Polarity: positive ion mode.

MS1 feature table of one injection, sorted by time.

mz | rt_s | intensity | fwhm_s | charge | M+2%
117.931 | 4 | 1.7e1 | 5 | - | -
117.937 | 4 | 2.6e1 | 5 | - | -
114.972 | 5 | 8.4e0 | 4 | - | -
139.969 | 6 | 1.5e1 | 5 | - | -
118.948 | 6 | 7.7e0 | 3 | - | -
303.884 | 6 | 9.1e0 | 5 | - | -
102.018 | 6 | 7.1e0 | 3 | - | -
118.942 | 8 | 1.0e1 | 5 | - | -
135.944 | 8 | 1.4e1 | 6 | - | -
159.968 | 8 | 8.1e0 | 4 | - | -
115.965 | 9 | 1.0e1 | 6 | - | -
107.070 | 11 | 7.1e0 | 6 | - | -
118.942 | 14 | 1.2e1 | 3 | - | -
185.986 | 15 | 1.2e1 | 5 | - | -
262.855 | 15 | 1.0e1 | 6 | - | -
107.954 | 15 | 9.1e0 | 4 | - | -
145.928 | 16 | 2.2e1 | 10 | - | -
182.972 | 18 | 1.2e1 | 4 | - | -
107.949 | 18 | 1.1e1 | 3 | - | -
112.953 | 18 | 1.1e1 | 4 | - | -
115.967 | 18 | 8.1e0 | 6 | - | -
135.946 | 20 | 1.5e1 | 4 | - | -
186.956 | 21 | 2.4e1 | 8 | - | -
135.941 | 22 | 1.8e1 | 9 | - | -
186.953 | 23 | 2.6e1 | 5 | - | -
118.945 | 24 | 1.8e1 | 5 | - | -
135.945 | 24 | 1.7e1 | 2 | - | -
112.959 | 24 | 1.1e1 | 7 | - | -
163.940 | 25 | 8.1e0 | 4 | - | -
117.936 | 26 | 3.2e1 | 16 | - | -
185.983 | 26 | 1.1e1 | 4 | - | -
263.861 | 26 | 9.1e0 | 3 | - | -
139.019 | 26 | 7.1e0 | 4 | - | -
115.963 | 26 | 8.1e0 | 5 | - | -
100.932 | 26 | 7.1e0 | 5 | - | -
111.030 | 27 | 8.7e0 | 5 | - | -
118.941 | 28 | 1.6e1 | 4 | - | -
128.949 | 29 | 3.7e1 | 6 | - | -
186.956 | 30 | 2.5e1 | 16 | - | -
143.959 | 31 | 2.5e1 | 11 | - | -
155.003 | 32 | 1.8e1 | 5 | - | -
185.984 | 32 | 9.1e0 | 3 | - | -
156.970 | 33 | 9.1e0 | 7 | - | -
163.941 | 33 | 7.1e0 | 6 | - | -
128.951 | 34 | 4.0e1 | 8 | - | -
135.947 | 35 | 2.1e1 | 5 | - | -
145.931 | 37 | 2.4e1 | 6 | - | -
114.971 | 37 | 9.8e0 | 3 | - | -
139.019 | 37 | 9.1e0 | 3 | - | -
139.965 | 38 | 1.5e1 | 3 | - | -
163.938 | 40 | 8.1e0 | 5 | - | -
146.165 | 40 | 2.7e1 | 5 | - | -
117.945 | 42 | 5.2e1 | 4 | - | -
702.786 | 42 | 4.9e1 | 3 | - | -
100.025 | 42 | 4.6e1 | 4 | - | -
132.999 | 42 | 4.2e1 | 4 | - | -
105.003 | 42 | 4.2e1 | 4 | - | -
412.918 | 42 | 3.5e1 | 3 | - | -
472.826 | 42 | 2.2e1 | 3 | - | -
368.877 | 42 | 2.1e1 | 3 | - | -
160.999 | 42 | 8.1e0 | 3 | - | -
256.941 | 43 | 5.3e1 | 4 | - | -
441.876 | 43 | 5.3e1 | 3 | - | -
327.899 | 43 | 4.3e1 | 3 | - | -
226.988 | 43 | 3.3e1 | 3 | - | -
127.026 | 43 | 3.0e1 | 3 | - | -
116.984 | 43 | 1.8e1 | 3 | - | -
900.778 | 43 | 1.6e1 | 3 | - | -
614.859 | 43 | 1.4e1 | 3 | - | -
123.041 | 43 | 5.3e1 | 4 | - | -
301.899 | 44 | 4.1e1 | 3 | - | -
475.775 | 44 | 2.6e1 | 2 | - | -
157.029 | 44 | 1.2e1 | 3 | - | -
151.951 | 44 | 1.6e1 | 3 | - | -
1241.414 | 46 | 4.7e1 | 2 | - | -
1083.487 | 47 | 5.2e1 | 3 | - | -
1458.298 | 47 | 4.6e1 | 2 | - | -
1369.346 | 47 | 3.6e1 | 3 | - | -
1466.276 | 48 | 3.7e1 | 2 | - | -
298.992 | 50 | 5.3e1 | 3 | - | -
131.052 | 51 | 4.8e1 | 4 | - | -
120.066 | 51 | 4.7e1 | 3 | - | -
203.054 | 53 | 3.6e1 | 3 | - | -
322.963 | 53 | 1.5e1 | 3 | - | -
163.065 | 53 | 9.1e0 | 4 | - | -
202.956 | 53 | 1.6e1 | 3 | - | -
264.015 | 55 | 4.6e1 | 7 | - | -
265.014 | 55 | 4.4e1 | 4 | - | -
134.045 | 56 | 4.7e1 | 7 | - | -
1578.971 | 56 | 4.3e1 | 3 | 1 | -
708.187 | 56 | 2.3e1 | 3 | - | -
546.129 | 56 | 3.6e1 | 3 | - | -
900.204 | 57 | 5.3e1 | 3 | - | -
115.037 | 57 | 4.7e1 | 3 | - | -
1054.808 | 57 | 4.1e1 | 3 | - | -
448.173 | 57 | 3.7e1 | 6 | - | -
462.176 | 57 | 3.4e1 | 3 | - | -
189.039 | 57 | 2.9e1 | 5 | - | -
149.064 | 57 | 1.5e1 | 4 | - | -
1812.499 | 57 | 1.3e1 | 4 | - | -
884.245 | 57 | 4.5e1 | 4 | - | -
152.058 | 57 | 2.2e1 | 2 | - | -
414.043 | 58 | 4.3e1 | 5 | - | -
360.141 | 58 | 4.3e1 | 5 | - | -
397.037 | 58 | 3.7e1 | 5 | - | -
354.099 | 58 | 3.3e1 | 5 | - | -
673.181 | 58 | 2.4e1 | 4 | - | -
294.003 | 58 | 1.7e1 | 4 | - | -
475.178 | 58 | 1.4e1 | 5 | - | -
777.122 | 58 | 3.1e1 | 4 | - | -
797.119 | 59 | 5.2e1 | 3 | - | -
219.103 | 59 | 2.2e1 | 6 | - | -
532.071 | 59 | 9.3e0 | 5 | - | -
105.113 | 59 | 1.0e1 | 3 | - | -
859.110 | 60 | 5.3e1 | 4 | - | -
247.039 | 60 | 3.6e1 | 3 | - | -
876.073 | 60 | 1.3e1 | 4 | - | -
326.111 | 60 | 7.1e0 | 4 | - | -
460.198 | 60 | 4.7e1 | 4 | - | -
102.088 | 60 | 1.6e1 | 5 | - | -
1179.245 | 60 | 1.4e1 | 4 | - | -
210.938 | 60 | 1.3e1 | 3 | - | -
541.634 | 60 | 9.1e0 | 3 | - | -
104.073 | 60 | 8.1e0 | 5 | - | -
138.048 | 60 | 7.1e0 | 7 | - | -
530.057 | 61 | 1.7e1 | 5 | - | -
559.074 | 61 | 8.1e0 | 5 | - | -
495.009 | 61 | 4.7e1 | 3 | - | -
531.061 | 61 | 3.5e1 | 6 | - | -
278.957 | 61 | 9.3e0 | 4 | - | -
157.015 | 62 | 2.9e1 | 2 | - | -
433.019 | 62 | 2.7e1 | 6 | - | -
349.987 | 62 | 1.0e1 | 3 | - | -
494.013 | 63 | 2.2e1 | 9 | - | -
231.971 | 63 | 1.5e1 | 5 | - | -
553.052 | 63 | 1.2e1 | 3 | - | -
348.070 | 64 | 2.6e1 | 4 | - | -
433.011 | 65 | 1.3e1 | 3 | - | -
128.952 | 65 | 1.1e1 | 5 | - | -
277.027 | 65 | 5.1e1 | 9 | - | -
396.032 | 66 | 3.9e1 | 6 | - | -
321.966 | 66 | 3.0e1 | 6 | - | -
127.038 | 66 | 2.8e1 | 9 | - | -
147.075 | 66 | 2.5e1 | 9 | - | -
101.025 | 66 | 6.7e0 | 4 | - | -
139.035 | 67 | 2.5e1 | 10 | - | -
368.002 | 67 | 2.1e1 | 2 | - | -
362.999 | 68 | 3.7e1 | 9 | - | -
157.013 | 68 | 2.7e1 | 5 | - | -
335.992 | 68 | 1.3e1 | 5 | - | -
113.963 | 68 | 2.5e1 | 8 | - | -
495.015 | 68 | 2.3e1 | 6 | - | -
145.049 | 68 | 1.1e1 | 9 | - | -
102.091 | 70 | 2.1e1 | 9 | - | -
101.021 | 70 | 1.1e1 | 6 | - | -
275.992 | 71 | 4.5e1 | 6 | - | -
260.976 | 71 | 1.0e1 | 5 | - | -
115.038 | 72 | 1.2e1 | 3 | - | -
111.032 | 72 | 9.8e0 | 5 | - | -
396.031 | 73 | 3.6e1 | 4 | - | -
130.963 | 73 | 2.3e1 | 6 | - | -
155.000 | 73 | 1.1e1 | 4 | - | -
126.974 | 73 | 6.6e0 | 3 | - | -
397.035 | 74 | 1.9e1 | 3 | - | -
128.953 | 74 | 2.2e1 | 3 | - | -
174.077 | 75 | 1.7e1 | 5 | - | -
260.966 | 75 | 1.0e1 | 4 | - | -
495.008 | 75 | 1.8e1 | 10 | - | -
136.057 | 75 | 1.6e1 | 4 | - | -
486.034 | 75 | 1.2e1 | 4 | - | -
185.950 | 75 | 9.2e0 | 3 | - | -
152.057 | 76 | 2.7e1 | 4 | - | -
275.988 | 76 | 4.0e1 | 4 | - | -
243.973 | 77 | 8.1e0 | 4 | - | -
558.088 | 77 | 8.1e0 | 3 | - | -
229.978 | 77 | 7.3e0 | 4 | - | -
169.991 | 77 | 1.4e1 | 4 | - | -
136.062 | 78 | 5.2e1 | 3 | - | -
261.051 | 78 | 1.9e1 | 4 | - | -
543.063 | 78 | 1.8e1 | 4 | - | -
102.090 | 78 | 1.9e1 | 3 | - | -
124.039 | 79 | 1.5e1 | 4 | - | -
130.968 | 79 | 2.2e1 | 12 | - | -
113.965 | 81 | 3.7e1 | 13 | - | -
128.952 | 81 | 2.4e1 | 5 | - | -
159.970 | 81 | 7.1e0 | 3 | - | -
396.035 | 82 | 1.7e1 | 5 | - | -
102.094 | 82 | 1.5e1 | 6 | - | -
155.006 | 82 | 1.3e1 | 6 | - | -
277.023 | 82 | 2.6e1 | 4 | - | -
259.959 | 82 | 1.4e1 | 5 | - | -
643.155 | 82 | 8.4e0 | 7 | - | -
302.956 | 83 | 9.9e0 | 5 | - | -
261.052 | 84 | 1.3e1 | 3 | - | -
128.955 | 84 | 2.3e1 | 4 | - | -
275.997 | 85 | 1.6e1 | 5 | - | -
104.054 | 85 | 3.1e1 | 4 | - | -
155.002 | 85 | 1.3e1 | 6 | - | -
102.054 | 85 | 6.2e0 | 5 | - | -
186.959 | 86 | 1.4e1 | 4 | - | -
